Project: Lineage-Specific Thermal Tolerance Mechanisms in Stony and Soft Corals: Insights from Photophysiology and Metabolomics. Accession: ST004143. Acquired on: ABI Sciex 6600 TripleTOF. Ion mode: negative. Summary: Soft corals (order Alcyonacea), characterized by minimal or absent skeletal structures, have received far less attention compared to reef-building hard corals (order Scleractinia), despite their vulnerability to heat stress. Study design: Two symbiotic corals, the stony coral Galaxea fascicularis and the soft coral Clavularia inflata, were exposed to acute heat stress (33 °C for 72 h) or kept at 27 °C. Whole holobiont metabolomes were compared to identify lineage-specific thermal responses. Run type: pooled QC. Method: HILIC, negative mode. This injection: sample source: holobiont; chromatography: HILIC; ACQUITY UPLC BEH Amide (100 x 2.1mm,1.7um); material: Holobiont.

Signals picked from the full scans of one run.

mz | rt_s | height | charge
355.008 | 350 | 2.3e3 | -
685.424 | 350 | 2.3e3 | -
158.045 | 351 | 1.6e4 | 1
641.396 | 351 | 2.9e3 | -
642.344 | 351 | 1.2e4 | 1
404.102 | 352 | 2.0e4 | -
602.348 | 352 | 4.8e3 | -
194.905 | 352 | 2.9e3 | -
302.071 | 352 | 2.8e3 | -
526.221 | 352 | 2.2e3 | -
277.085 | 352 | 2.4e3 | -
341.108 | 353 | 4.3e4 | 1
401.129 | 353 | 6.8e3 | 1
363.089 | 353 | 2.5e3 | -
122.967 | 354 | 8.0e3 | -
423.110 | 354 | 6.1e3 | -
166.957 | 354 | 3.2e3 | -
240.963 | 354 | 3.0e3 | -
505.113 | 354 | 2.5e3 | -
483.131 | 354 | 2.3e3 | -
162.959 | 354 | 2.2e3 | -
356.902 | 354 | 2.2e3 | -
180.028 | 354 | 2.2e3 | -
310.934 | 354 | 3.6e4 | -
294.903 | 354 | 3.1e4 | -
376.905 | 354 | 3.1e4 | -
228.931 | 354 | 3.0e4 | -
400.867 | 354 | 2.7e4 | -
416.897 | 354 | 2.0e4 | -
334.895 | 354 | 2.0e4 | -
482.868 | 354 | 1.8e4 | -
612.794 | 354 | 1.5e4 | -
440.859 | 354 | 1.3e4 | -
506.830 | 354 | 1.3e4 | -
824.723 | 354 | 1.2e4 | -
522.862 | 354 | 1.1e4 | -
546.823 | 354 | 9.2e3 | -
628.824 | 354 | 8.2e3 | -
718.760 | 354 | 8.0e3 | -
840.753 | 354 | 7.0e3 | -
882.766 | 354 | 6.5e3 | -
694.798 | 354 | 6.1e3 | -
652.788 | 354 | 5.2e3 | -
734.791 | 354 | 4.4e3 | -
800.763 | 354 | 4.2e3 | -
1094.693 | 354 | 4.1e3 | -
988.729 | 354 | 3.9e3 | -
100.986 | 354 | 3.2e3 | -
1004.753 | 354 | 2.4e3 | -
322.966 | 354 | 2.2e3 | -
1110.717 | 354 | 2.1e3 | -
241.017 | 354 | 2.1e3 | -
392.936 | 355 | 3.9e4 | -
458.907 | 355 | 2.9e4 | -
564.871 | 355 | 2.0e4 | -
498.900 | 355 | 1.8e4 | -
588.833 | 355 | 1.2e4 | -
670.836 | 355 | 1.0e4 | -
76.970 | 355 | 8.5e3 | -
776.801 | 355 | 5.7e3 | -
710.828 | 355 | 5.0e3 | -
470.993 | 355 | 4.8e3 | -
144.975 | 355 | 3.6e3 | -
405.023 | 355 | 3.6e3 | -
898.795 | 355 | 3.5e3 | -
381.008 | 355 | 3.4e3 | -
323.020 | 355 | 3.4e3 | -
176.983 | 355 | 2.5e3 | -
474.939 | 356 | 3.7e4 | 1
540.910 | 356 | 3.1e4 | 1
728.877 | 356 | 2.5e4 | -
646.874 | 356 | 1.9e4 | -
580.902 | 356 | 1.9e4 | 1
283.027 | 356 | 1.2e4 | -
834.843 | 356 | 1.2e4 | -
686.867 | 356 | 1.2e4 | -
369.979 | 356 | 1.1e4 | -
604.865 | 356 | 9.7e3 | -
435.949 | 356 | 9.1e3 | -
752.838 | 356 | 8.5e3 | -
299.005 | 356 | 6.2e3 | -
940.809 | 356 | 6.0e3 | -
858.804 | 356 | 5.8e3 | -
287.975 | 356 | 5.0e3 | -
792.832 | 356 | 4.8e3 | -
601.907 | 356 | 4.2e3 | -
568.973 | 356 | 3.3e3 | -
338.997 | 356 | 3.1e3 | -
810.881 | 356 | 2.8e4 | -
744.909 | 356 | 2.5e4 | 1
663.913 | 356 | 1.5e4 | -
768.867 | 356 | 1.1e4 | 1
850.875 | 356 | 1.1e4 | 1
916.846 | 356 | 1.0e4 | -
517.951 | 356 | 1.0e4 | 1
798.905 | 356 | 9.7e3 | -
716.897 | 356 | 8.6e3 | -
683.915 | 356 | 8.5e3 | -
724.911 | 356 | 8.4e3 | -
536.945 | 356 | 6.4e3 | -
528.929 | 356 | 6.2e3 | -
589.929 | 356 | 6.1e3 | -
654.895 | 356 | 6.0e3 | -
859.896 | 356 | 4.9e3 | -
956.833 | 356 | 4.9e3 | -
874.833 | 356 | 4.4e3 | -
675.894 | 356 | 4.4e3 | -
182.012 | 356 | 4.0e3 | -
260.089 | 356 | 2.7e3 | -
826.912 | 357 | 3.0e4 | -
892.883 | 357 | 2.8e4 | -
533.983 | 357 | 2.5e4 | -
651.935 | 357 | 2.4e4 | -
557.951 | 357 | 2.0e4 | -
577.950 | 357 | 1.7e4 | -
671.930 | 357 | 1.5e4 | -
451.981 | 357 | 1.5e4 | 1
630.932 | 357 | 1.3e4 | -
932.878 | 357 | 1.0e4 | 1
142.996 | 357 | 9.5e3 | -
765.919 | 357 | 9.4e3 | -
975.884 | 357 | 8.5e3 | -
998.856 | 357 | 7.9e3 | -
524.963 | 357 | 6.8e3 | -
569.928 | 357 | 6.2e3 | -
953.885 | 357 | 4.4e3 | -
558.946 | 357 | 4.3e3 | -
908.915 | 357 | 3.5e4 | -
659.950 | 357 | 3.5e4 | -
692.936 | 357 | 3.0e4 | 1
753.929 | 357 | 2.3e4 | -
618.949 | 357 | 2.2e4 | -
610.933 | 357 | 1.2e4 | -
998.848 | 357 | 9.3e3 | -
900.910 | 357 | 7.3e3 | -
619.450 | 357 | 5.9e3 | -
590.005 | 357 | 5.7e3 | -
746.418 | 357 | 5.4e3 | 2
713.434 | 357 | 4.4e3 | -
1038.842 | 357 | 4.3e3 | -
486.971 | 357 | 3.6e3 | -
545.013 | 357 | 3.3e3 | -
425.996 | 357 | 2.8e3 | -
827.919 | 358 | 4.3e4 | -
700.952 | 358 | 3.7e4 | 1
974.893 | 358 | 3.0e4 | -
712.934 | 358 | 2.5e4 | -
921.905 | 358 | 1.3e4 | -
880.904 | 358 | 1.3e4 | -
839.900 | 358 | 9.9e3 | -
898.944 | 358 | 9.5e3 | -
910.915 | 358 | 9.4e3 | -
447.033 | 358 | 9.1e3 | -
1014.881 | 358 | 8.9e3 | -
806.915 | 358 | 8.6e3 | -
941.905 | 358 | 7.9e3 | -
652.431 | 358 | 5.8e3 | -
648.977 | 358 | 4.6e3 | -
529.034 | 358 | 4.4e3 | -
200.053 | 358 | 3.9e3 | -
492.005 | 358 | 3.4e3 | -
990.917 | 359 | 2.9e4 | -
1072.918 | 359 | 2.2e4 | -
565.964 | 359 | 1.9e4 | -
888.915 | 359 | 1.1e4 | -
1126.919 | 359 | 1.0e4 | -
156.027 | 359 | 9.7e3 | -
1080.851 | 359 | 9.1e3 | 1
594.988 | 359 | 8.5e3 | -
877.434 | 359 | 6.8e3 | -
811.973 | 359 | 5.9e3 | -
1096.890 | 359 | 5.9e3 | -
787.422 | 359 | 5.5e3 | -
410.003 | 359 | 4.2e3 | -
909.923 | 359 | 4.3e4 | -
606.968 | 359 | 4.2e4 | -
974.886 | 359 | 3.1e4 | -
816.440 | 359 | 2.2e4 | -
835.937 | 359 | 2.2e4 | -
823.953 | 359 | 2.0e4 | -
264.015 | 359 | 1.5e4 | 1
962.912 | 359 | 1.5e4 | -
869.422 | 359 | 8.1e3 | -
1179.892 | 359 | 8.1e3 | -
553.998 | 359 | 8.0e3 | -
607.466 | 359 | 7.6e3 | -
320.032 | 359 | 7.4e3 | -
963.897 | 359 | 7.2e3 | -
1086.405 | 359 | 7.2e3 | -
660.451 | 359 | 6.4e3 | -
467.537 | 359 | 5.8e3 | -
1068.874 | 359 | 5.7e3 | -
963.408 | 359 | 4.7e3 | -
679.969 | 359 | 4.6e3 | -
1091.470 | 359 | 4.0e3 | -
930.426 | 359 | 3.5e3 | -
782.952 | 360 | 3.3e4 | 1
942.995 | 360 | 3.2e4 | 1
1056.890 | 360 | 3.1e4 | 1
751.479 | 360 | 2.5e4 | 2
